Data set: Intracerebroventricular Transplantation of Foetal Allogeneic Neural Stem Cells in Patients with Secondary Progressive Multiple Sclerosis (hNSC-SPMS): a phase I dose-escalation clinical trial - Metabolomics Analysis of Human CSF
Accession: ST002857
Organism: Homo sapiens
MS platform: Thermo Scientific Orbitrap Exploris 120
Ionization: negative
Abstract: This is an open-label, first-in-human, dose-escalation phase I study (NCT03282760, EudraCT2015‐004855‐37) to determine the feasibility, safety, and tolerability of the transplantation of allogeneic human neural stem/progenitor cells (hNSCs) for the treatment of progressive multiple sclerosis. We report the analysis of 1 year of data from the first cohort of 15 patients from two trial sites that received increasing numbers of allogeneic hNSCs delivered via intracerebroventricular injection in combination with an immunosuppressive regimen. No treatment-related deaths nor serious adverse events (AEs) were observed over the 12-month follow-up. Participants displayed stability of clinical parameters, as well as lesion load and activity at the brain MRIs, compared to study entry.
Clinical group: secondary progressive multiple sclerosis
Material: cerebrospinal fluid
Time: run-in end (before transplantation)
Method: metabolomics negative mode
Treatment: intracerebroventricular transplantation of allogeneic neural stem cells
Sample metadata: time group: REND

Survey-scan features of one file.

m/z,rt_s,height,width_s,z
87.0088,3,8.9e4,2,-
91.0221,5,1.2e5,34,-
87.0088,6,1.0e5,13,-
94.9806,7,1.3e5,14,-
93.0207,8,7.2e4,2,-
120.0316,10,1.5e5,9,-
124.0404,10,7.2e4,10,-
93.0207,13,8.3e4,1,-
116.9725,15,1.2e5,6,-
188.9718,16,1.3e5,13,-
94.9806,18,1.2e5,19,-
171.1027,20,9.2e4,8,-
93.0207,21,9.3e4,9,-
87.0088,21,9.9e4,5,-
147.9588,21,8.0e4,8,-
188.9718,23,1.4e5,7,-
116.9725,23,1.2e5,6,-
114.9341,24,9.9e4,4,-
87.0088,25,1.1e5,7,-
93.0207,26,9.4e4,7,-
188.9717,27,1.3e5,2,-
188.9718,28,1.4e5,2,-
112.9857,28,1.0e5,29,-
86.0248,28,1.0e5,32,-
116.9725,29,1.2e5,8,-
114.9341,29,9.8e4,5,-
87.0088,30,9.8e4,1,-
160.9769,31,1.1e5,29,-
87.0088,31,9.3e4,1,-
188.9718,31,1.4e5,6,-
160.9769,32,1.2e5,3,-
114.9341,33,1.0e5,2,-
171.1027,33,9.8e4,9,-
216.8538,33,3.6e5,2,-
217.8539,33,8.3e4,2,-
118.9421,34,1.0e5,2,-
294.8312,34,8.0e4,2,1
196.0227,34,6.5e4,2,-
273.9661,34,5.4e5,2,-
200.9497,34,3.8e5,2,1
232.9395,34,2.5e5,2,-
166.9962,34,1.9e5,2,-
272.9345,34,1.2e5,2,-
302.0518,34,9.0e4,5,-
244.9395,34,5.5e5,2,1
100.9336,34,1.5e5,2,-
258.9552,34,1.3e5,2,-
213.0017,34,1.0e5,2,-
157.0871,34,9.8e4,19,-
403.0087,34,6.9e4,2,-
184.9548,34,4.5e5,2,-
401.0508,34,1.6e5,3,-
264.9636,34,1.2e5,2,-
178.9507,34,8.9e4,2,-
196.8853,35,8.0e5,2,-
307.9585,35,5.9e5,3,1
290.9450,35,3.3e5,2,-
259.8394,35,1.4e5,1,-
197.8854,35,1.0e5,2,-
353.8990,35,1.0e5,1,-
328.9426,35,9.8e4,2,-
175.0247,35,8.5e4,2,-
247.9373,35,7.9e4,2,-
121.0295,35,6.5e4,15,-
273.0103,35,6.3e4,2,-
306.9606,35,1.4e6,3,1
246.9394,35,7.4e5,2,-
248.9348,35,2.9e5,2,-
292.9450,35,2.3e5,2,1
203.9474,35,1.7e5,2,-
254.9493,35,1.4e5,3,-
293.9429,35,1.1e5,2,-
98.9644,35,1.1e5,4,-
345.9046,35,1.0e5,2,-
442.8744,35,8.8e4,2,-
276.8422,35,8.1e4,1,-
272.0085,35,7.9e4,3,-
242.9824,35,7.5e4,2,-
124.0404,35,7.3e4,11,-
392.9610,35,6.9e4,2,-
310.9533,35,6.7e4,3,-
98.9559,35,5.5e5,2,-
288.9875,35,3.9e5,3,1
202.9496,35,3.9e5,2,-
344.9067,35,3.0e5,2,-
346.9022,35,1.7e5,2,-
310.9692,35,1.5e5,2,-
204.9450,35,1.5e5,3,-
336.8589,35,1.2e5,3,-
293.9902,35,7.6e4,3,-
196.9232,35,2.0e5,2,-
231.9994,35,6.8e4,1,-
135.8948,36,4.9e5,2,-
283.9140,36,2.4e5,4,-
192.9585,36,1.7e5,2,-
137.8919,36,1.7e5,2,-
264.9433,36,1.3e5,2,-
254.9817,36,1.1e5,2,-
285.9111,36,1.1e5,4,-
189.8543,36,9.9e4,1,-
112.9373,36,7.4e4,4,-
176.9811,36,6.3e4,1,-
161.0456,36,1.3e6,4,1
129.0194,36,1.2e6,2,-
303.0835,36,1.2e6,2,1
216.9094,36,7.9e5,3,-
147.0299,36,6.3e5,1,1
98.9559,36,6.0e5,2,-
154.9188,36,5.8e5,2,-
114.0197,36,5.8e5,3,-
237.0074,36,5.1e5,2,-
435.0451,36,4.0e5,4,1
285.0729,36,3.9e5,6,-
115.0401,36,3.7e5,5,-
71.0139,36,2.8e5,6,-
188.8564,36,2.2e5,2,-
156.9159,36,1.9e5,3,-
268.8511,36,1.6e5,2,-
97.9595,36,1.5e5,3,-
330.8419,36,1.4e5,2,-
209.0126,36,1.4e5,2,-
289.0678,36,1.3e5,4,-
599.1941,36,1.1e5,4,-
175.0378,36,1.1e5,2,-
179.9030,36,1.0e5,4,-
228.8423,36,8.8e4,1,-
294.9936,36,8.7e4,2,-
274.8682,36,8.5e4,2,-
239.0232,36,8.3e4,2,-
112.0404,36,7.9e4,2,-
218.9053,36,7.8e4,2,-
352.8237,36,7.7e4,1,-
153.8686,36,7.6e4,4,-
230.8394,36,7.6e4,2,-
232.8833,36,7.5e4,2,-
210.0286,36,7.4e4,3,-
115.0037,36,1.4e6,4,1
87.0087,36,7.6e5,2,-
176.0281,36,7.4e5,1,-
188.0565,36,5.5e5,3,-
130.0510,36,5.2e5,2,-
205.0353,36,3.7e5,2,-
260.0776,36,2.8e5,2,-
248.0235,36,1.5e5,3,-
302.0995,36,1.2e5,2,-
242.0670,36,1.1e5,2,-
154.9062,36,1.0e5,2,-
264.0548,36,9.4e4,3,-
187.0249,36,8.9e4,4,-
168.9908,36,8.1e4,3,-
143.0350,36,7.8e4,5,-
98.0070,36,7.0e4,3,-
166.9751,36,6.9e4,2,-
202.0722,37,5.6e5,3,-
164.8377,37,4.8e5,1,-
206.8604,37,3.1e5,3,-
208.8574,37,2.4e5,3,-
189.0041,37,2.1e5,2,-
241.0119,37,2.0e5,3,-
88.0404,37,2.0e5,3,-
170.8837,37,1.7e5,3,-
481.6595,37,1.7e5,5,2
197.8079,37,1.6e5,3,-
130.9986,37,8.7e4,3,-
264.9519,37,7.9e4,3,-
204.0336,37,7.2e4,3,-
282.9161,37,9.3e5,4,-
146.0459,37,4.2e5,3,-
156.0303,37,2.9e5,3,-
259.0224,37,1.6e5,3,-
221.0125,37,1.4e5,3,-
128.0354,37,1.2e5,3,-
209.0302,37,1.1e5,3,-
199.8050,37,8.7e4,3,-
642.3290,37,8.4e4,2,-
289.1154,37,6.7e4,3,-
558.1676,37,2.2e5,3,-
88.9881,37,1.7e5,3,-
226.9964,37,1.6e5,3,-
189.0404,37,1.4e5,1,-
211.0014,37,1.3e5,3,-
147.9589,37,1.2e5,11,-
293.0450,37,1.1e5,4,-
72.9931,37,8.1e4,4,-
873.3404,37,7.6e4,2,-
117.0195,37,1.2e6,2,1
274.1045,37,9.4e5,3,1
147.0299,37,7.0e5,2,-
284.9122,37,5.2e5,4,-
85.0295,37,4.4e5,4,-
205.0353,37,3.4e5,2,-
179.0561,37,2.8e5,3,-
286.9088,37,1.9e5,4,-
98.9669,37,1.5e5,4,-
132.0303,37,1.4e5,3,-
195.8109,37,1.4e5,3,-
245.1143,37,1.4e5,3,-
78.9591,37,1.3e5,3,-
425.0807,37,1.2e5,3,-
803.3355,37,1.1e5,2,-
